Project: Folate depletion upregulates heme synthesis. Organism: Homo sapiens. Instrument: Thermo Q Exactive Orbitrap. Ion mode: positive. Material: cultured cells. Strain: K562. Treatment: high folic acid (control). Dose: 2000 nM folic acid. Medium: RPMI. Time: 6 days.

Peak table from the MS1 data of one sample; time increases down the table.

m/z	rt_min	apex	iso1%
383.014	12.48	1.1e5	-
360.093	12.52	6.4e5	15
352.991	12.52	1.2e5	-
315.035	12.55	1.5e6	14
424.102	12.55	1.3e6	16
424.073	12.55	6.5e5	17
337.017	12.55	4.5e5	12
332.061	12.55	4.4e5	16
407.046	12.55	1.3e5	-
429.028	12.55	1.3e5	-
434.087	12.55	1.1e5	-
339.264	12.59	4.5e5	21
125.071	12.59	4.3e5	-
241.118	12.59	3.3e5	16
210.040	12.59	3.2e5	-
744.681	12.59	1.5e5	-
744.773	12.59	1.3e5	-
446.084	12.59	1.3e5	-
369.250	12.63	1.1e6	23
185.129	12.63	5.4e5	21
330.073	12.63	1.1e5	-
230.114	12.66	1.1e5	-
146.165	12.70	1.1e5	-
115.087	12.77	7.9e5	5
988.410	12.77	1.9e5	-
933.777	12.81	3.1e5	-
988.882	12.81	2.8e5	-
179.129	12.81	2.8e5	25
884.684	12.81	1.6e5	-
884.631	12.81	1.5e5	-
884.575	12.81	1.3e5	-
70.065	12.81	1.3e5	-
884.949	12.81	1.2e5	-
306.076	12.84	1.1e6	9
340.063	12.84	9.3e5	9
988.764	12.84	6.0e5	-
357.250	12.84	5.8e5	20
933.720	12.84	4.2e5	17
988.705	12.84	3.9e5	-
988.469	12.84	3.5e5	-
933.666	12.84	2.7e5	60
988.823	12.84	2.6e5	-
933.611	12.84	2.4e5	174
259.129	12.84	2.4e5	-
988.999	12.84	1.8e5	-
933.500	12.84	1.7e5	165
933.556	12.84	1.6e5	182
989.587	12.84	1.5e5	-
933.999	12.84	1.4e5	-
221.113	12.84	1.2e5	-
372.035	12.88	1.6e6	10
262.051	12.88	5.7e5	-
988.528	12.88	3.4e5	-
989.646	12.88	1.5e5	-
598.069	12.92	6.2e5	15
545.967	12.92	4.1e5	28
561.945	12.92	3.4e5	-
545.983	12.92	2.1e5	-
422.036	12.92	2.0e5	-
884.789	12.92	1.7e5	-
583.927	12.92	1.5e5	-
988.351	12.92	1.2e5	-
405.010	12.95	1.1e6	10
250.038	12.95	3.3e5	-
603.025	12.95	2.7e5	19
152.057	12.95	2.2e5	-
581.042	12.95	1.7e5	-
884.841	12.95	1.3e5	-
988.588	12.99	3.8e5	-
563.978	12.99	2.1e5	20
494.108	12.99	1.5e5	-
335.145	12.99	1.1e5	-
625.006	12.99	1.1e5	-
243.158	13.03	5.0e5	24
988.646	13.03	4.1e5	-
393.078	13.03	1.6e5	-
884.895	13.06	1.2e5	-
74.097	13.10	1.3e6	-
455.081	13.10	6.0e5	15
137.065	13.10	1.9e5	-
934.056	13.10	1.3e5	-
933.778	13.14	3.0e5	41
884.633	13.14	1.6e5	-
185.092	13.14	1.6e5	-
477.064	13.14	1.3e5	-
161.129	13.17	1.1e6	8
144.102	13.17	5.8e5	-
229.118	13.17	2.2e5	-
155.082	13.21	5.1e5	-
157.170	13.21	1.1e5	-
137.066	13.25	4.0e5	-
464.098	13.25	1.1e5	-
779.701	13.28	4.7e5	-
933.834	13.28	1.7e5	-
779.975	13.28	1.6e5	-
952.742	13.28	1.5e5	-
933.555	13.28	1.1e5	-
659.903	13.32	6.7e5	-
779.337	13.32	2.9e5	-
715.144	13.32	2.4e5	-
137.078	13.32	2.1e5	-
137.061	13.32	1.2e5	-
137.077	13.35	6.4e5	-
612.624	13.35	3.6e5	-
189.087	13.35	2.0e5	-
714.727	13.39	1.4e6	-
138.068	13.39	5.9e5	-
779.793	13.39	4.0e5	-
857.672	13.39	2.6e5	-
714.560	13.43	1.2e6	79
137.076	13.43	5.8e5	-
612.767	13.43	5.8e5	-
660.057	13.43	4.8e5	-
779.429	13.43	4.6e5	-
715.061	13.43	4.1e5	-
714.393	13.43	3.0e5	-
857.571	13.43	2.8e5	-
572.050	13.43	2.8e5	-
779.974	13.43	2.1e5	-
613.052	13.43	2.0e5	-
659.826	13.46	9.2e5	-
714.978	13.46	6.0e5	-
612.911	13.46	4.2e5	-
659.518	13.46	2.9e5	-
660.212	13.46	2.7e5	-
137.028	13.46	1.7e5	-
988.764	13.46	1.5e5	-
396.015	13.46	1.0e5	-
714.644	13.50	1.4e6	-
714.810	13.50	1.1e6	-
660.135	13.50	3.6e5	-
857.269	13.50	3.2e5	-
137.114	13.50	1.4e5	-
710.808	13.50	1.0e5	-
304.066	13.54	1.3e6	12
367.135	13.54	1.1e6	13
659.749	13.54	8.8e5	-
659.980	13.54	8.4e5	-
665.129	13.54	7.1e5	27
289.140	13.54	6.1e5	14
555.147	13.54	5.6e5	24
276.071	13.54	4.1e5	-
952.634	13.54	3.0e5	-
779.884	13.54	2.9e5	-
262.051	13.54	2.5e5	-
425.141	13.54	2.1e5	-
194.045	13.54	1.7e5	-
612.552	13.54	1.7e5	-
215.103	13.54	1.2e5	-
659.672	13.57	8.8e5	-
234.077	13.57	7.4e5	-
779.519	13.57	5.8e5	-
659.594	13.57	5.2e5	-
366.041	13.57	4.8e5	15
612.695	13.57	4.5e5	-
286.056	13.57	3.7e5	-
612.838	13.57	3.6e5	-
857.471	13.57	2.7e5	-
250.051	13.57	1.9e5	-
258.061	13.57	1.9e5	-
857.771	13.57	1.7e5	-
261.121	13.57	1.6e5	-
330.073	13.57	1.5e5	-
212.056	13.57	1.5e5	-
779.247	13.57	1.3e5	-
388.023	13.57	1.3e5	-
952.411	13.57	1.2e5	113
401.051	13.57	1.1e5	-
687.111	13.57	1.0e5	-
714.477	13.61	9.1e5	-
779.611	13.61	6.8e5	-
137.067	13.61	4.0e5	-
255.098	13.61	2.9e5	-
857.371	13.61	2.2e5	-
857.170	13.61	1.6e5	-
123.055	13.64	4.1e5	-
660.212	13.64	1.2e5	-
72.081	13.68	2.1e5	-
571.850	13.68	1.5e5	-
89.107	13.68	1.4e5	-
216.632	13.68	1.1e5	-
613.052	13.68	1.0e5	-
369.078	13.68	9.9e4	-
715.227	13.72	1.8e5	-
316.188	13.72	1.3e5	-
571.917	13.75	1.6e5	-
571.983	13.75	1.4e5	-
355.155	13.86	2.5e5	-
857.372	13.86	1.2e5	-
991.313	13.90	1.1e5	-
129.103	13.94	3.6e5	-
191.077	13.94	2.9e5	-
225.053	13.94	1.1e5	-
317.062	13.97	4.7e5	13
84.081	13.97	4.0e5	-
169.095	13.97	3.9e5	-
358.201	13.97	2.8e5	14
139.018	13.97	1.0e5	-
155.127	14.01	8.3e5	-
137.104	14.01	4.6e5	-
148.110	14.01	1.1e5	-
153.189	14.12	1.3e5	-
612.623	14.15	1.4e5	-
162.929	14.19	1.1e5	-
202.922	14.23	1.5e5	-
252.997	14.26	1.2e5	-
70.065	14.34	2.3e5	-
175.110	14.41	1.0e6	-
152.048	14.41	7.6e5	-
245.113	14.41	2.2e5	-
175.147	14.41	1.3e5	-
433.332	14.41	1.2e5	-
88.076	14.41	1.2e5	-
241.065	14.45	2.1e5	-
70.065	14.48	4.5e5	-
420.319	14.48	1.6e5	-
177.119	14.48	1.5e5	-
203.223	14.48	1.2e5	-
175.126	14.52	1.0e6	-
175.059	14.52	2.7e5	-
228.232	14.52	1.6e5	-
114.103	14.52	1.5e5	-
292.198	14.52	1.4e5	-
253.096	14.52	1.3e5	-
130.098	14.55	1.6e6	-
175.112	14.55	1.5e6	-
175.127	14.55	1.3e6	-
371.213	14.55	1.1e6	14
74.097	14.55	1.0e6	-
218.187	14.55	7.5e5	-
175.181	14.55	4.6e5	-
157.109	14.55	4.1e5	-
175.107	14.55	3.3e5	-
714.976	14.55	2.9e5	-
175.134	14.55	2.4e5	-
714.477	14.55	1.7e5	-
279.159	14.55	1.3e5	-
109.101	14.55	1.2e5	-
386.207	14.59	1.7e6	-
197.101	14.59	1.6e6	-
116.071	14.59	1.2e6	8
219.083	14.59	7.9e5	-
70.065	14.59	4.8e5	-
219.109	14.59	3.5e5	-
393.195	14.59	3.4e5	-
179.091	14.59	2.4e5	-
254.093	14.59	2.2e5	-
213.066	14.59	2.0e5	-
409.159	14.59	1.7e5	-
184.124	14.59	1.5e5	-
235.048	14.59	1.3e5	-
523.343	14.59	1.3e5	-
387.177	14.59	1.2e5	-
213.075	14.59	1.2e5	-
313.144	14.59	1.1e5	-
175.128	14.63	1.2e6	-
175.131	14.63	5.2e5	-
175.056	14.63	3.7e5	-
415.177	14.63	1.6e5	-
175.100	14.63	1.6e5	-
238.115	14.63	1.1e5	-
235.057	14.63	1.0e5	-
175.112	14.66	1.4e6	-
387.211	14.66	1.9e5	-
328.012	14.66	1.4e5	-
198.105	14.66	1.3e5	-
155.107	14.66	1.3e5	-
252.163	14.74	9.3e5	25
709.935	14.74	1.1e5	-
330.009	14.74	1.1e5	-
175.129	14.77	3.0e5	-
179.107	14.77	1.6e5	-
175.132	14.77	1.4e5	-
659.749	14.81	1.2e5	-
119.086	14.84	1.5e5	-
154.045	14.88	2.4e5	-
138.106	14.88	1.3e5	-
175.112	14.95	4.5e5	-
714.644	15.17	1.3e5	-
128.954	15.25	5.6e5	-
163.072	15.46	1.1e5	-
156.077	15.57	2.0e5	-
130.050	15.97	3.7e5	-
139.018	16.08	1.0e5	-
74.097	16.16	8.6e5	-
128.954	16.27	6.3e5	-
147.077	16.56	4.4e5	-
162.076	16.56	1.3e5	-
119.082	16.70	1.8e5	-
119.086	16.74	1.0e5	-
74.097	16.96	9.8e5	5
119.086	17.10	1.2e5	-
147.077	17.32	6.0e5	-
233.968	17.54	1.1e5	-
374.904	17.62	1.7e5	-
119.086	17.76	1.1e5	-
159.169	17.98	3.8e5	-
146.165	18.05	3.0e5	-
141.139	18.13	1.2e5	-
120.024	18.13	1.0e5	-
143.040	18.23	4.1e5	-
135.077	18.23	2.9e5	-
89.108	18.23	2.0e5	-
102.013	18.27	1.6e5	-
74.097	18.31	8.2e5	5
136.950	18.31	1.1e5	-
105.066	18.42	1.4e5	-
296.926	18.45	1.7e5	-
75.055	18.53	3.1e5	-
218.949	18.53	1.1e5	-
250.051	18.60	2.2e5	-
119.086	18.64	1.2e5	-
140.972	18.71	3.1e5	-
130.958	18.71	3.0e5	-
166.975	18.71	1.8e5	-
128.948	18.75	3.0e5	-
162.929	18.75	1.8e5	-
128.946	18.75	1.2e5	-
74.097	18.78	7.1e5	-
268.894	18.78	2.2e5	-
128.948	18.82	1.1e6	-
202.922	18.82	3.3e5	-
484.896	18.82	1.5e5	-
877.748	18.82	1.3e5	-
739.815	18.82	1.2e5	-
312.908	18.82	1.0e5	-
128.945	18.85	4.5e5	-
320.905	18.85	1.5e5	-
297.922	18.85	1.4e5	-
286.928	18.85	1.4e5	-
140.068	18.85	1.3e5	-
484.844	18.85	1.1e5	-
128.914	18.89	6.5e5	-
144.928	18.89	1.9e5	-
261.121	18.89	1.6e5	-
130.958	18.92	1.6e6	-
793.767	18.92	6.0e5	-
554.815	18.92	4.4e5	-
436.357	18.92	2.7e5	-
593.331	18.92	2.7e5	-
467.344	18.92	2.5e5	-
317.916	18.92	2.5e5	-
520.340	18.92	2.2e5	-
551.340	18.92	2.1e5	-
84.964	18.92	2.1e5	-
823.296	18.92	2.0e5	-
394.366	18.92	2.0e5	-
526.832	18.92	1.6e5	-
581.839	18.96	1.7e6	-
499.829	18.96	1.6e6	-
466.842	18.96	1.6e6	-
561.829	18.96	1.4e6	-
477.847	18.96	1.4e6	-
497.856	18.96	1.2e6	-
632.848	18.96	1.2e6	-
687.802	18.96	1.1e6	-
583.811	18.96	1.1e6	-
612.838	18.96	1.0e6	-
360.878	18.96	9.9e5	-
128.960	18.96	9.7e5	-
791.794	18.96	8.9e5	-
643.839	18.96	8.9e5	-
528.857	18.96	8.6e5	-
749.803	18.96	8.4e5	-
656.803	18.96	8.3e5	-
771.784	18.96	8.1e5	-
234.906	18.96	7.5e5	-
848.721	18.96	7.5e5	-
128.993	18.96	6.6e5	-
866.762	18.96	6.6e5	-
212.936	18.96	6.6e5	-
625.788	18.96	6.2e5	-
274.895	18.96	6.1e5	-
864.785	18.96	5.7e5	-
234.928	18.96	4.5e5	-
784.739	18.96	4.4e5	-
824.768	18.96	4.3e5	-
817.721	18.96	3.9e5	-
877.748	18.96	3.6e5	-
948.767	18.96	3.3e5	-
739.314	18.96	3.1e5	-
837.726	18.96	2.9e5	-
128.942	18.96	2.8e5	-
976.667	18.96	2.6e5	-
307.896	18.96	2.6e5	-
509.349	18.96	2.5e5	-
500.330	18.96	2.2e5	-
803.286	18.96	1.9e5	-
161.096	18.96	1.8e5	-
498.358	18.96	1.7e5	-
70.754	18.96	1.6e5	-
657.303	18.96	1.5e5	-
275.033	18.96	1.3e5	-
738.812	18.99	1.7e6	-
354.895	18.99	1.6e6	-
760.794	18.99	1.5e6	-
826.740	18.99	1.4e6	-
466.856	18.99	1.4e6	-
742.758	18.99	1.4e6	12
539.848	18.99	1.3e6	-
